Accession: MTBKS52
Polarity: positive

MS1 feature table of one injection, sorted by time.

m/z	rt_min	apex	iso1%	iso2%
704.850	10.70	1.3e1	-	-
660.372	10.70	1.2e1	-	-
145.932	10.70	9.9e0	-	-
515.324	10.71	3.0e1	-	-
366.153	10.71	2.3e1	-	-
367.650	10.72	2.4e1	-	-
286.125	10.72	1.5e1	-	-
368.149	10.73	2.5e1	-	-
141.966	10.74	4.3e1	-	-
186.966	10.74	3.7e1	-	-
169.985	10.74	1.5e1	-	-
184.990	10.75	2.3e1	-	-
111.989	10.75	1.5e1	-	-
241.887	10.77	1.5e1	-	-
186.963	10.80	4.4e1	-	-
159.971	10.81	1.3e1	-	-
143.965	10.82	2.1e1	-	-
154.999	10.82	1.6e1	-	-
520.315	10.82	4.4e1	-	-
141.964	10.84	5.2e1	-	-
492.285	10.85	2.1e1	-	-
145.959	10.85	1.0e1	-	-
154.991	10.88	1.7e1	-	-
113.017	10.88	1.6e1	-	-
158.008	10.89	2.3e1	-	-
577.283	10.91	2.9e1	-	-
595.283	10.91	1.1e1	-	-
141.000	10.92	2.1e1	-	-
111.985	10.93	1.7e1	-	-
100.013	10.93	1.3e1	-	-
169.982	10.96	1.5e1	-	-
139.993	10.97	3.9e1	-	-
130.015	10.99	1.3e1	-	-
117.963	10.99	1.2e1	-	-
333.247	11.04	3.0e1	-	-
154.991	11.06	1.9e1	-	-
159.967	11.06	1.2e1	-	-
156.973	11.06	1.1e1	-	-
184.993	11.07	2.6e1	-	-
333.250	11.09	3.1e1	-	-
577.278	11.09	3.0e1	-	-
130.972	11.11	3.7e1	-	-
115.967	11.11	2.5e1	-	-
487.244	11.11	1.2e1	-	-
184.989	11.12	2.6e1	-	-
291.203	11.14	2.9e1	-	-
100.011	11.14	1.0e1	-	-
141.964	11.15	4.3e1	-	-
143.965	11.15	2.7e1	-	-
169.984	11.15	1.6e1	-	-
156.979	11.15	1.1e1	-	-
479.303	11.15	2.0e1	-	-
182.987	11.15	1.8e1	-	-
982.281	11.15	1.2e1	-	-
130.011	11.15	1.1e1	-	-
982.046	11.17	1.6e1	-	-
169.978	11.18	1.4e1	-	-
981.794	11.19	1.4e1	-	-
334.256	11.19	1.3e1	-	-
223.992	11.19	1.0e1	-	-
139.990	11.20	3.7e1	-	-
111.986	11.20	1.8e1	-	-
505.238	11.20	1.1e1	-	-
1309.754	11.20	1.1e1	-	-
1032.272	11.22	1.1e1	-	-
154.994	11.23	1.7e1	-	-
1360.421	11.24	1.0e1	-	-
1352.414	11.25	3.3e1	148	-
1029.540	11.25	1.1e1	-	-
1015.054	11.26	4.5e1	-	-
130.971	11.26	2.5e1	-	-
1358.066	11.26	2.1e1	133	-
1019.546	11.26	2.0e1	-	-
112.520	11.26	1.8e1	-	-
1357.424	11.26	1.1e1	210	-
1019.825	11.26	1.1e1	-	-
1028.793	11.26	1.9e1	89	-
1028.034	11.26	1.6e1	125	-
1354.086	11.26	1.4e1	-	-
1363.404	11.26	1.1e1	-	-
1353.401	11.27	2.8e1	-	-
1018.303	11.27	2.6e1	145	-
1014.311	11.27	2.0e1	-	-
1352.102	11.27	1.8e1	-	-
1032.783	11.27	1.7e1	-	-
1033.034	11.27	1.3e1	-	-
1018.559	11.28	4.2e1	82	-
1358.766	11.28	2.4e1	-	-
1022.535	11.28	1.5e1	-	-
1031.799	11.28	1.1e1	-	-
1014.553	11.29	4.6e1	-	-
115.970	11.29	2.2e1	-	-
145.958	11.29	1.1e1	-	-
1359.086	11.29	1.1e1	-	-
1032.020	11.29	1.1e1	-	-
243.891	11.29	1.0e1	-	-
139.992	11.30	4.0e1	-	-
291.203	11.30	3.1e1	-	-
1028.283	11.30	2.3e1	-	-
1353.723	11.30	1.3e1	-	-
